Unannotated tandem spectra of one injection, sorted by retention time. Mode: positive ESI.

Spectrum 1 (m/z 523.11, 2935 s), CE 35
M/Z rel_int
348.11 100.00
347.15 87.60

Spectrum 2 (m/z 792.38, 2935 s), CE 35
M/Z rel_int
760.27 100.00

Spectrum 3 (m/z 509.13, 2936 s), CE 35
M/Z rel_int
347.06 100.00
333.07 9.09

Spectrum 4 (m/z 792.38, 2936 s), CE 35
M/Z rel_int
760.32 100.00
761.29 55.42

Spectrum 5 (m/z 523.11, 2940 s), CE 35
M/Z rel_int
347.07 100.00

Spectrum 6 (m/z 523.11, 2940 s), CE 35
M/Z rel_int
347.14 100.00
348.08 50.44

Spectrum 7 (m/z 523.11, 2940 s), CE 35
M/Z rel_int
349.11 100.00
348.15 69.34
347.08 52.39

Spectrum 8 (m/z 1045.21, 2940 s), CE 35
M/Z rel_int
1026.21 100.00
863.09 93.36
1026.99 67.04
1004.20 54.59
1009.43 47.02
962.06 46.48
942.30 42.02
736.34 33.23
662.46 32.10
1027.75 31.57

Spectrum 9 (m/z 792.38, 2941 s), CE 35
M/Z rel_int
760.28 100.00

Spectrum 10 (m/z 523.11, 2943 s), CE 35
M/Z rel_int
347.06 100.00

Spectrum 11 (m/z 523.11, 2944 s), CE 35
M/Z rel_int
348.08 100.00
347.12 48.07

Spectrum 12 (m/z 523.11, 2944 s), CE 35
M/Z rel_int
349.11 100.00
348.17 77.05
347.14 62.60

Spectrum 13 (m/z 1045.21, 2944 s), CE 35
M/Z rel_int
868.96 100.00
868.17 32.74
693.42 27.32
945.53 25.83
790.82 18.40
377.48 16.39
589.31 14.14
726.74 13.88
875.02 12.42
837.43 11.31

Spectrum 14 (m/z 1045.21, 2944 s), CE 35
M/Z rel_int
1018.09 100.00
872.52 99.61
1014.34 86.57
838.35 77.78
689.29 68.90
727.17 66.94
1028.12 61.28
1003.21 53.66
870.81 52.59
849.27 50.93

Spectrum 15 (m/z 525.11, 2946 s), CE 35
M/Z rel_int
349.11 100.00
348.16 76.37
347.15 58.79

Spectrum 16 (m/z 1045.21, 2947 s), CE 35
M/Z rel_int
805.15 100.00
1018.42 64.36
883.16 61.91
1045.09 47.02
830.92 43.29
877.96 28.93
916.40 16.35
869.15 12.76
837.01 11.88

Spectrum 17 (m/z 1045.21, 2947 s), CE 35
M/Z rel_int
870.08 100.00
1019.85 85.74
1004.43 57.86
869.45 52.88
528.22 36.87
694.17 30.96
830.21 29.76
794.12 29.74
916.66 29.61
986.67 29.05

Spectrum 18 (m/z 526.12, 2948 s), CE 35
M/Z rel_int
350.10 100.00
348.13 76.17
349.17 66.21
347.13 26.49

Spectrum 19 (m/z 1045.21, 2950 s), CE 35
M/Z rel_int
999.65 100.00
870.03 75.44
986.64 67.68
1028.04 61.13
883.68 48.07
784.57 46.78
982.32 42.26
968.31 39.38
591.37 35.62
858.72 34.40

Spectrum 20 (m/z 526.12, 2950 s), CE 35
M/Z rel_int
350.11 100.00
349.15 78.22
348.15 72.80
347.17 33.30

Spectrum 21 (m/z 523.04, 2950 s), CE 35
M/Z rel_int
347.08 100.00

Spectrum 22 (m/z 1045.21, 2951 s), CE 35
M/Z rel_int
908.53 100.00
884.18 81.79
1015.31 73.05
1028.77 69.48
870.27 68.51
771.54 52.73
1011.78 44.41
720.61 44.38
701.30 36.57
868.51 36.33

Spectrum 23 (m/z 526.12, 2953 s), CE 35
M/Z rel_int
350.09 100.00
348.10 66.02
349.08 58.01
347.10 22.74

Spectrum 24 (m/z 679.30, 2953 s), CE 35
M/Z rel_int
647.22 100.00
522.21 86.82
643.17 57.81
464.18 16.11
629.20 14.48
661.23 12.54
490.21 11.55
611.24 9.50
508.05 8.34
660.38 5.87

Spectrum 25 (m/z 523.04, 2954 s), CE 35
M/Z rel_int
347.06 100.00

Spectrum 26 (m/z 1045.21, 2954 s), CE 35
M/Z rel_int
982.05 100.00
779.65 36.57
885.17 34.11
1029.58 33.20
1028.17 33.08
1030.60 32.35
961.40 27.98
968.25 27.20
870.29 25.12
623.73 24.56

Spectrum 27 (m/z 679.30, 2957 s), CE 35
M/Z rel_int
647.20 100.00
522.16 89.94
643.19 57.71
629.18 15.92
464.33 15.31
490.23 13.53
661.17 11.17
611.23 8.45
508.11 7.38
401.10 4.52

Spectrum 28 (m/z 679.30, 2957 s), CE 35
M/Z rel_int
647.22 100.00
522.19 67.04
648.27 46.04
643.22 37.43
523.22 23.07
644.21 18.01
464.25 14.38
629.22 13.32
490.20 11.27
661.18 10.40

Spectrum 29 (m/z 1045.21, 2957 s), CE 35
M/Z rel_int
871.21 100.00
1027.61 89.99
780.28 89.26
818.11 80.27
665.48 64.99
885.65 64.84
1002.28 57.71
866.37 54.20
1030.45 52.93
702.03 49.68

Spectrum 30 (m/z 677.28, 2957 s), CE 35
M/Z rel_int
522.21 100.00
520.22 42.16
659.06 33.84
645.31 17.83
627.15 7.31
490.15 4.60
538.21 4.47
641.27 3.78

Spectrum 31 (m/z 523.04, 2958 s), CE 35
M/Z rel_int
347.11 100.00

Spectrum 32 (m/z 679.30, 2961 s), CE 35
M/Z rel_int
647.22 100.00
522.21 71.68
648.24 46.66
643.19 37.94
523.18 28.91
644.19 22.19
464.21 14.61
629.23 13.17
490.15 11.19
661.14 10.14

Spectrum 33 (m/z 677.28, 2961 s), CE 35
M/Z rel_int
522.33 100.00
520.19 39.87
659.16 23.71
645.42 10.93
538.31 5.86
641.12 4.04
492.35 4.03
490.32 3.37
429.29 3.21

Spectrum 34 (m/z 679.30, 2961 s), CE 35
M/Z rel_int
649.22 100.00
648.20 87.70
523.21 49.51
524.18 49.19
645.29 39.99
644.31 25.24
522.34 20.07
631.15 16.19
465.24 14.77
630.11 14.07

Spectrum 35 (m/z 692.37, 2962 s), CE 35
M/Z rel_int
674.31 100.00

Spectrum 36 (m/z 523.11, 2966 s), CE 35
M/Z rel_int
347.06 100.00

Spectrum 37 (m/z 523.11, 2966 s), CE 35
M/Z rel_int
348.12 100.00
347.14 96.53

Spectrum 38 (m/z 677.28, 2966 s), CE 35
M/Z rel_int
522.30 100.00
659.32 25.27
520.24 24.87
645.16 9.87
641.22 7.77
345.11 4.64
521.09 4.28
490.10 4.13
343.31 3.67
369.25 3.67

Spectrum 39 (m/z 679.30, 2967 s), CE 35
M/Z rel_int
649.21 100.00
524.20 57.86
645.28 51.61
648.17 45.68
523.20 39.94
631.26 15.21
522.24 11.91
644.21 11.02
466.34 10.28
663.21 9.90

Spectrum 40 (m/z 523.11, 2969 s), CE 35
M/Z rel_int
347.08 100.00

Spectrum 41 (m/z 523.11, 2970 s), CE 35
M/Z rel_int
347.17 100.00
348.09 82.52

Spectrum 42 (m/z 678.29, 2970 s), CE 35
M/Z rel_int
523.20 100.00
521.17 48.29
522.23 38.65
660.24 34.03
520.20 19.40
646.18 18.76
539.30 5.30
668.81 3.40
490.90 3.09
492.23 3.08

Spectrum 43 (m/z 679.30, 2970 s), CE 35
M/Z rel_int
648.26 100.00
649.23 96.19
523.16 59.52
524.21 49.83
645.20 40.75
644.19 29.17
522.17 18.98
631.20 15.62
465.30 15.23
630.17 13.07

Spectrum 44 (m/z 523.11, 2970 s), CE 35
M/Z rel_int
349.12 100.00
348.16 54.44
347.13 49.68

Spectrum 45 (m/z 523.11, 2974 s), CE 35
M/Z rel_int
347.06 100.00

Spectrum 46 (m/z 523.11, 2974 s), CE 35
M/Z rel_int
348.06 100.00
347.09 55.22

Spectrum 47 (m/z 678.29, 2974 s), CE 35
M/Z rel_int
523.24 100.00
522.17 65.33
521.22 43.43
520.21 38.77
660.16 31.54
646.23 22.68
659.24 18.32
642.20 10.80
645.30 8.29
628.29 6.64

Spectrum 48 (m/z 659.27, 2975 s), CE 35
M/Z rel_int
627.17 100.00
506.24 5.97
303.19 5.52

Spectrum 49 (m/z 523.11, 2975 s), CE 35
M/Z rel_int
349.15 100.00
348.14 54.30
347.13 49.73

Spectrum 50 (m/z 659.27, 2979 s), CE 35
M/Z rel_int
627.21 100.00
506.16 4.94
303.12 3.87

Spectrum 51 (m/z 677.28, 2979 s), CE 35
M/Z rel_int
523.31 100.00
660.20 64.36
521.25 51.17
522.25 38.31
646.22 31.76
520.31 31.40
659.14 10.27
642.10 10.16
628.20 9.67
645.19 9.50

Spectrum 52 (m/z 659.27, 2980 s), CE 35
M/Z rel_int
628.21 100.00
627.39 31.32
303.13 3.48
507.30 3.17

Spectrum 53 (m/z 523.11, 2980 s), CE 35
M/Z rel_int
349.08 100.00
348.10 75.93
347.12 56.69

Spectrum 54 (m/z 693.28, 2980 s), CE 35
M/Z rel_int
674.37 100.00
661.12 90.19
675.25 79.79
536.23 40.41
643.17 22.27
337.14 16.02
657.09 15.19
319.13 10.92
647.27 8.40
665.32 8.15

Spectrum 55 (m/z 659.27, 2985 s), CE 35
M/Z rel_int
627.17 100.00
506.19 4.21
303.12 3.62

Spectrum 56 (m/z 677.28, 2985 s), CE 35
M/Z rel_int
647.17 100.00
522.17 66.50
643.14 37.04
464.20 15.15
629.26 12.61
490.24 12.48
661.20 10.52
508.17 8.23
611.24 7.04
660.32 5.86

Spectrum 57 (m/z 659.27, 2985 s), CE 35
M/Z rel_int
628.23 100.00
627.34 41.33
507.18 3.49
303.17 3.21

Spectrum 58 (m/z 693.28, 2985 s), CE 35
M/Z rel_int
674.38 100.00
675.29 52.88
661.16 39.84
536.20 21.25
643.08 11.52
665.22 6.64
319.07 5.04
337.13 4.76
657.21 4.37
522.00 3.22

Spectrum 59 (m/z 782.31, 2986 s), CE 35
M/Z rel_int
643.10 100.00
625.12 75.34
749.30 55.37
750.32 47.44
764.21 37.52
624.19 36.77
611.21 29.76
763.54 28.86
746.26 28.08
737.37 16.96

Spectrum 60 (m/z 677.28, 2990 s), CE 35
M/Z rel_int
659.10 100.00
627.21 29.93
522.22 26.37
520.19 22.72
504.36 20.48
641.14 19.62
645.29 10.45
538.21 8.75

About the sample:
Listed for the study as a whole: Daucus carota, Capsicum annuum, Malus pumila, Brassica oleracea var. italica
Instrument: LTQ-FT (Thermo Fisher Scientific)
This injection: organism: Spinacia oleracea; tissue: shoot; isolate: KDRI2022_SE62_KP013
Dataset: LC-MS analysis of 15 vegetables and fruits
